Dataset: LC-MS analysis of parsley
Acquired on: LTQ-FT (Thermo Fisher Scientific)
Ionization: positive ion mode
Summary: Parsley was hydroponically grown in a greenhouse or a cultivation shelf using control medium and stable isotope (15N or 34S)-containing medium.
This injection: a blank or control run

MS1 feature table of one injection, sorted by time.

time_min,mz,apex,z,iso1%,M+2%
73.34,1120.6115,5.5e4,-,-,-
73.34,959.6770,5.1e4,-,-,-
73.34,516.9726,4.9e4,-,-,-
73.34,1127.6416,4.7e4,-,-,-
73.34,1124.1158,4.5e4,-,-,-
73.34,480.4455,4.4e4,-,-,-
73.34,1104.9942,4.2e4,-,-,-
73.34,658.1631,4.0e4,2,64,-
73.34,552.5123,4.0e4,-,-,-
73.34,1122.3616,4.0e4,-,-,-
73.34,650.1766,3.7e4,2,80,-
73.34,776.2153,3.7e4,2,97,-
73.34,1125.8760,3.5e4,-,-,-
73.34,850.0036,3.3e4,-,-,-
73.34,847.0714,3.2e4,-,-,-
73.34,610.5657,3.2e4,-,-,-
73.34,480.4909,2.9e4,-,-,-
73.34,1004.5418,2.8e4,-,-,-
73.34,483.7238,2.6e4,-,-,-
73.34,789.2924,2.6e4,-,-,-
73.34,615.7952,2.5e4,-,-,-
73.34,1348.9234,2.5e4,-,-,-
73.34,966.1247,2.4e4,-,-,-
73.34,562.5129,2.3e4,-,-,-
73.34,254.0832,2.2e4,-,-,-
73.34,450.5062,2.1e4,-,-,-
73.34,560.7581,2.0e4,-,-,-
73.34,519.5877,1.9e4,2,90,-
73.34,532.1238,1.9e4,2,71,-
73.34,840.1433,1.9e4,-,-,-
73.34,561.6346,1.8e4,-,-,-
73.34,520.3400,1.8e4,-,-,-
73.34,1129.4139,1.8e4,-,-,-
73.34,480.8125,1.7e4,-,-,-
73.34,251.9055,1.6e4,-,-,-
73.34,409.2770,1.5e4,-,-,-
73.34,564.2787,1.5e4,-,-,-
73.34,449.9424,1.5e4,-,-,-
73.34,957.1209,1.4e4,-,-,-
73.34,356.4585,1.4e4,-,-,-
73.34,343.2659,1.3e4,-,-,-
73.34,334.8558,1.2e4,-,-,-
73.37,581.5826,6.3e4,-,-,-
73.37,526.1951,5.7e4,-,-,-
73.37,480.4409,4.0e4,-,-,-
73.37,839.1625,3.4e4,-,-,-
73.37,442.0038,3.0e4,-,-,-
73.37,1354.0040,2.6e4,-,-,-
73.37,564.7219,2.5e4,-,-,-
73.37,482.1020,2.3e4,-,-,-
73.37,505.1447,2.1e4,1,51,-
73.37,516.2303,2.1e4,-,-,-
73.37,520.7169,2.1e4,-,-,-
73.37,391.2840,1.9e4,-,-,-
73.37,381.0400,1.7e4,-,-,-
73.37,502.2729,1.7e4,-,-,-
73.37,425.0058,1.7e4,-,-,-
73.37,517.3446,1.6e4,-,-,-
73.37,745.5383,1.4e4,-,-,-
73.37,777.7205,1.4e4,-,-,-
73.37,252.6114,1.2e4,2,49,-
73.40,526.1866,4.9e4,-,-,-
73.40,581.5732,4.7e4,-,-,-
73.40,736.6619,3.5e4,-,-,-
73.40,480.4322,3.4e4,-,-,-
73.40,846.0748,3.3e4,-,-,-
73.40,552.4982,3.0e4,-,-,-
73.40,849.9894,2.6e4,-,-,-
73.40,605.0890,1.6e4,-,-,-
73.40,356.4511,1.1e4,-,-,-
73.40,253.0962,9.8e3,-,-,-
73.44,649.9921,3.9e4,-,-,-
73.44,613.8815,2.7e4,-,-,-
73.44,690.6118,2.5e4,-,-,-
73.44,441.9981,2.3e4,-,-,-
73.44,387.1800,2.0e4,-,-,-
73.44,409.2599,1.8e4,-,-,-
73.44,381.0334,1.4e4,-,-,-
73.47,581.5611,6.2e4,-,-,-
73.47,255.0899,5.0e4,-,-,-
73.47,736.6418,5.0e4,-,-,-
73.47,526.1758,4.7e4,-,-,-
73.47,613.8692,3.9e4,-,-,-
73.47,480.4230,3.6e4,-,-,-
73.47,777.2199,2.6e4,-,-,-
73.47,581.5515,2.0e4,-,-,-
73.47,789.2582,1.9e4,-,-,-
73.47,649.9693,1.7e4,-,-,-
73.47,920.7955,1.7e4,-,-,-
73.47,526.1695,1.6e4,-,-,-
73.47,356.4447,1.2e4,-,-,-
73.47,441.9851,1.1e4,-,-,-
73.47,613.8586,9.9e3,-,-,-
73.50,480.1702,1.3e4,-,-,-
73.54,526.1960,3.3e4,-,-,-
73.54,480.4332,1.6e4,-,-,-
73.57,266.2325,3.4e4,-,-,-
73.63,249.2060,2.2e4,1,20,-
73.69,343.2661,1.1e4,-,-,-
73.69,341.2505,1.1e4,-,-,-
73.76,391.2843,2.1e4,-,-,-
73.76,650.0110,1.1e4,-,-,-
73.86,327.2712,1.1e4,-,-,-
73.90,262.1437,1.4e4,-,-,-
73.97,277.1797,4.3e4,1,18,-
74.01,581.5705,1.2e4,-,-,-
74.04,249.2060,1.9e4,-,-,-
74.18,324.2069,1.0e4,-,-,-
74.21,581.5919,1.0e4,-,-,-
74.47,387.1800,2.6e4,1,26,-
74.47,404.2066,1.1e4,-,-,-
74.57,343.2661,1.3e4,-,-,-
74.71,341.2504,1.0e4,-,-,-
74.82,249.2061,1.9e4,1,15,-
75.16,343.2661,1.4e4,-,-,-
75.19,249.2061,1.7e4,1,14,-
75.34,327.2712,1.0e4,-,-,-
75.45,341.2505,1.1e4,-,-,-
75.70,249.2060,1.6e4,-,-,-
76.03,343.2662,1.4e4,1,21,-
76.07,249.2060,1.6e4,1,17,-
76.18,341.2504,1.2e4,-,-,-
76.36,249.2060,1.5e4,-,-,-
76.36,343.2662,1.4e4,-,-,-
76.65,327.2713,1.5e4,1,22,-
76.65,341.2506,1.1e4,-,-,-
76.69,249.2060,1.5e4,-,-,-
77.05,249.2061,1.6e4,1,12,-
77.09,327.2712,1.3e4,-,-,-
77.12,341.2505,1.3e4,1,22,-
77.27,343.2662,1.5e4,1,21,-
77.49,249.2061,1.5e4,-,-,-
78.04,341.2506,1.1e4,-,-,-
78.15,327.2712,1.6e4,1,21,-
78.30,343.2662,1.7e4,-,-,-
78.37,358.3678,2.1e4,-,-,-
78.41,581.6060,9.8e3,-,-,-
78.48,358.3679,2.9e4,1,27,-
78.52,253.0859,1.0e4,-,-,-
78.66,341.2506,1.3e4,-,-,-
78.77,314.3417,1.3e4,1,18,-
78.88,249.2061,1.4e4,1,13,-
78.92,327.2713,1.7e4,1,8,-
79.07,581.5775,9.9e3,-,-,-
79.10,374.3628,3.5e4,1,22,-
79.32,327.2713,1.7e4,1,20,-
79.51,341.2506,1.4e4,-,-,-
79.66,249.2060,1.5e4,-,-,-
79.99,343.2662,2.0e4,-,-,-
80.06,249.2061,1.4e4,-,-,-
80.54,327.2713,2.0e4,1,18,-
80.65,376.2876,1.3e4,-,-,-
80.72,487.2972,1.4e4,-,-,-
80.72,504.3238,1.4e4,-,-,-
81.09,327.2713,2.0e4,-,-,-
81.09,343.2661,1.3e4,-,-,-
81.16,249.2061,1.4e4,-,-,-
81.28,341.2506,1.5e4,-,-,-
81.35,343.2662,1.2e4,1,23,-
81.64,249.2061,1.4e4,-,-,-
81.64,526.2021,1.0e4,-,-,-
81.64,581.5899,9.8e3,-,-,-
81.98,327.2713,2.1e4,-,-,-
82.01,343.2662,1.2e4,-,-,-
82.06,341.2506,1.5e4,-,-,-
82.21,327.2713,2.1e4,-,-,-
82.21,249.2061,1.3e4,1,19,-
82.62,249.2061,1.4e4,-,-,-
82.76,327.2713,2.5e4,-,-,-
82.95,343.2662,1.0e4,-,-,-
83.06,341.2506,1.5e4,1,26,-
83.24,376.2877,1.3e4,-,-,-
83.50,341.2506,1.5e4,-,-,-
83.54,345.2819,1.1e4,-,-,-
83.84,327.2713,2.5e4,-,-,-
84.06,341.2506,1.4e4,-,-,-
84.13,266.2326,1.2e4,-,-,-
84.43,249.2061,1.2e4,1,24,-
84.50,266.2325,1.3e4,1,14,-
84.58,249.2061,1.4e4,-,-,-
84.76,327.2713,2.5e4,-,-,-
84.76,266.2326,1.3e4,-,-,-
85.28,341.2506,1.1e4,-,-,-
85.68,327.2713,2.6e4,1,7,-
85.68,341.2507,1.0e4,-,-,-
85.76,345.2819,1.1e4,-,-,-
85.83,327.2713,2.6e4,-,-,-
86.02,249.2061,1.3e4,-,-,-
86.54,249.2061,1.4e4,1,12,-
86.57,581.5836,1.0e4,-,-,-
86.68,345.2819,1.2e4,-,-,-
86.79,327.2713,2.7e4,-,-,-
86.87,341.2506,1.1e4,-,-,-
87.02,568.4575,1.1e4,1,35,-
87.72,249.2061,1.2e4,-,-,-
88.05,581.5809,9.9e3,-,-,-
88.13,327.2714,3.2e4,-,-,-
88.27,327.2714,3.1e4,-,-,-
88.38,249.2061,1.4e4,-,-,-
88.94,581.6083,1.0e4,-,-,-
89.05,581.5692,1.1e4,-,-,-
89.10,526.1838,1.0e4,-,-,-
89.36,345.2819,1.2e4,1,18,-
89.62,249.2061,1.4e4,1,18,-
90.13,345.2820,1.2e4,-,-,-
90.13,266.2326,1.1e4,-,-,-
90.28,327.2714,3.0e4,-,-,-
90.43,459.3559,1.6e4,1,31,-
90.46,437.3739,5.0e4,1,26,-
90.46,249.2061,1.1e4,-,-,-
90.58,327.2714,3.1e4,-,-,-
90.80,581.5913,9.8e3,-,-,-
91.28,581.5994,9.7e3,-,-,-
91.39,249.2061,1.1e4,-,-,-
91.54,249.2061,1.4e4,-,-,-
91.65,266.2326,9.9e3,-,-,-
91.95,327.2714,3.0e4,-,-,-
91.95,581.5621,1.0e4,-,-,-
91.95,526.1763,9.7e3,-,-,-
91.99,368.4252,2.8e4,1,28,-
92.02,581.5912,1.0e4,-,-,-
92.43,327.2714,3.2e4,1,21,-
92.43,345.2820,1.4e4,1,20,-
92.69,249.2061,1.2e4,-,-,-
92.73,522.2491,1.4e4,1,37,-
92.95,581.5962,9.8e3,-,-,-
93.25,249.2061,1.1e4,-,-,-
93.58,581.6042,1.1e4,-,-,-
93.66,810.5580,9.7e3,1,49,-
93.69,391.2845,1.1e4,-,-,-
93.88,249.2061,1.2e4,-,-,-
93.95,327.2714,3.3e4,-,-,-
93.95,581.5930,1.0e4,-,-,-
94.03,249.2061,1.2e4,-,-,-
94.43,327.2714,3.2e4,-,-,-
94.43,345.2821,1.1e4,-,-,-
94.43,581.5961,1.0e4,-,-,-
94.66,581.5841,1.0e4,-,-,-
94.69,327.2714,3.2e4,-,-,-
94.80,279.1592,1.0e4,-,-,-
95.06,249.2062,1.2e4,-,-,-
95.32,249.2062,1.1e4,-,-,-
95.51,327.2715,3.2e4,1,21,-
95.73,249.2061,1.1e4,1,21,-
95.77,581.5805,1.2e4,-,-,-
95.77,649.9993,1.1e4,-,-,-
95.77,526.1937,1.1e4,-,-,-
95.91,581.6007,1.0e4,-,-,-
96.18,581.5726,1.0e4,-,-,-
96.22,249.2062,1.2e4,-,-,-
96.41,327.2715,3.2e4,1,20,-
96.48,514.2439,1.0e4,1,34,-
96.85,581.5772,1.0e4,-,-,-
97.14,581.5914,9.9e3,-,-,-
97.18,249.2062,1.1e4,-,-,-
97.36,581.5713,1.1e4,-,-,-
97.36,526.1864,1.0e4,-,-,-
97.44,526.1991,1.0e4,-,-,-
97.51,581.5630,1.2e4,-,-,-
97.55,526.1899,1.0e4,-,-,-
97.55,249.2061,9.8e3,-,-,-
97.58,526.1786,1.0e4,-,-,-
97.62,581.5805,1.1e4,-,-,-
97.81,249.2061,1.1e4,-,-,-
97.95,581.5910,1.1e4,-,-,-
97.95,526.2025,9.7e3,-,-,-
98.03,526.2131,9.9e3,-,-,-
98.06,581.6023,1.1e4,-,-,-
98.10,403.2329,4.7e4,1,19,-
98.10,425.2148,1.7e4,1,30,-
98.10,650.0236,1.1e4,-,-,-
98.14,420.2595,1.6e4,1,23,-
98.17,249.2062,1.1e4,-,-,-
98.25,526.2010,1.2e4,-,-,-
98.43,581.6113,1.1e4,-,-,-
98.43,526.2207,1.0e4,-,-,-
98.43,650.0345,9.9e3,-,-,-
98.50,526.2025,1.2e4,-,-,-
98.50,650.0109,1.1e4,-,-,-
98.54,581.5890,1.3e4,-,-,-
98.76,581.6104,1.2e4,-,-,-
98.80,506.2543,3.7e4,1,32,-
98.83,581.6000,1.2e4,-,-,-
98.83,489.2275,1.2e4,1,30,-
98.83,526.2109,1.2e4,-,-,-
98.83,650.0210,1.1e4,-,-,-
98.94,581.6157,1.2e4,-,-,-
98.94,650.0363,1.1e4,-,-,-
98.94,526.2253,1.0e4,-,-,-
99.09,581.5965,1.2e4,-,-,-
99.13,526.1966,1.1e4,-,-,-
99.24,650.0108,1.2e4,-,-,-
99.42,526.2213,1.1e4,-,-,-
99.67,526.1987,1.2e4,-,-,-
99.71,480.1577,1.7e4,1,31,18
99.74,463.1310,1.1e4,1,30,-
99.74,445.1203,1.0e4,1,31,-
99.82,667.6080,1.3e4,-,-,-
100.11,480.4757,1.1e4,-,-,-
100.11,644.5917,1.1e4,-,-,-
100.18,249.2062,1.7e4,-,-,-
100.21,526.1994,2.3e4,-,-,-
100.21,480.4449,1.8e4,-,-,-
100.21,409.2704,1.1e4,-,-,-
100.28,432.2959,3.0e4,1,25,-
100.28,266.2326,2.5e4,-,-,-
100.28,650.0274,2.2e4,-,-,-
100.28,736.6950,1.5e4,-,-,-
100.28,468.3899,1.4e4,-,-,-
100.28,1004.5718,1.1e4,-,-,-
100.32,436.2545,1.0e4,-,-,-
100.35,650.0114,2.4e4,-,-,-
100.35,581.6109,2.1e4,-,-,-
100.39,726.5078,2.9e4,-,-,-
100.39,271.1880,1.2e4,-,-,-
100.39,482.2603,1.1e4,-,-,-
100.42,1227.7684,1.1e4,-,-,-
100.42,452.2859,9.8e3,-,-,-
100.46,581.5920,2.8e4,-,-,-
100.46,526.2018,2.2e4,-,-,-
100.46,690.6379,1.7e4,-,-,-
100.46,1104.9998,1.4e4,-,-,-
100.46,442.0135,1.1e4,-,-,-
100.46,920.8424,1.0e4,-,-,-
100.46,398.2387,1.0e4,-,-,-
100.49,526.2084,2.7e4,-,-,-
100.49,480.4531,1.8e4,-,-,-
100.49,736.6813,1.7e4,-,-,-
100.49,552.5160,1.5e4,-,-,-
100.49,1004.5497,1.1e4,-,-,-
100.53,480.4470,1.6e4,-,-,-
100.53,1125.8754,1.5e4,-,-,-
100.53,613.8970,1.1e4,-,-,-
100.53,736.6663,9.9e3,-,-,-
100.53,426.2337,9.7e3,-,-,-
100.56,613.9148,2.2e4,-,-,-
100.56,494.2965,1.2e4,-,-,-
100.60,650.0291,2.9e4,-,-,-
100.60,266.2327,2.8e4,-,-,-
100.60,834.5411,2.1e4,1,50,-
100.60,690.6542,1.9e4,-,-,-
100.60,249.2062,1.9e4,-,-,-
100.60,622.5159,1.4e4,-,-,-
100.60,850.0241,1.3e4,-,-,-
100.60,436.2544,1.2e4,-,-,-
100.60,336.2019,1.2e4,-,-,-
100.63,581.6176,2.2e4,-,-,-
100.63,526.2258,2.0e4,-,-,-
100.63,650.0419,1.9e4,-,-,-
100.63,727.5109,1.5e4,1,37,-
100.63,736.7110,1.4e4,-,-,-
100.63,613.9279,1.3e4,-,-,-
100.63,442.0316,1.2e4,-,-,-
100.63,552.5367,1.1e4,-,-,-
100.67,736.6974,1.9e4,-,-,-
100.67,271.1880,1.6e4,-,-,-
100.67,628.1958,1.6e4,-,-,-
100.67,409.2816,1.3e4,-,-,-
100.70,581.6045,3.3e4,-,-,-
100.70,526.2168,2.9e4,-,-,-
100.70,480.4599,2.2e4,-,-,-
100.70,552.5268,1.7e4,-,-,-
100.70,466.2651,1.5e4,-,-,-
100.70,442.0237,1.4e4,-,-,-
100.70,850.0362,1.3e4,-,-,-
100.70,468.2807,1.3e4,-,-,-
100.70,789.3224,1.2e4,-,-,-
100.74,1105.0216,1.6e4,-,-,-
100.74,606.3487,9.8e3,-,-,-
100.77,502.2986,1.2e4,-,-,-
100.77,392.2281,1.2e4,-,-,-
100.77,518.4640,1.1e4,-,-,-
100.77,428.3372,1.1e4,-,-,-
100.84,581.5985,2.6e4,-,-,-
100.84,526.2083,2.4e4,-,-,-
100.84,736.6805,1.8e4,-,-,-
100.84,690.6486,1.6e4,-,-,-
100.84,552.5197,1.4e4,-,-,-
100.84,442.0176,1.2e4,-,-,-
100.84,1004.5671,1.2e4,-,-,-
100.88,512.3070,1.2e4,-,-,-
100.88,480.2805,1.0e4,-,-,-
100.88,528.3020,1.0e4,-,-,-
100.91,407.2795,1.7e4,-,-,-
100.91,524.3071,1.1e4,-,-,-
100.94,526.1996,2.6e4,-,-,-
100.94,650.0092,2.5e4,-,-,-
100.94,424.3063,1.9e4,-,-,-
100.94,613.8993,1.9e4,-,-,-
100.94,552.5088,1.7e4,-,-,-
100.94,442.0091,1.4e4,-,-,-
100.94,492.2809,1.3e4,-,-,-
100.94,409.2675,1.0e4,-,-,-
100.94,406.2435,1.0e4,-,-,-
100.94,550.3230,9.8e3,-,-,-
100.98,392.2282,1.1e4,-,-,-
100.98,438.2699,1.1e4,-,-,-
101.01,352.3212,5.9e4,1,23,-
101.01,581.5801,2.9e4,-,-,-
101.01,649.9957,2.7e4,-,-,-
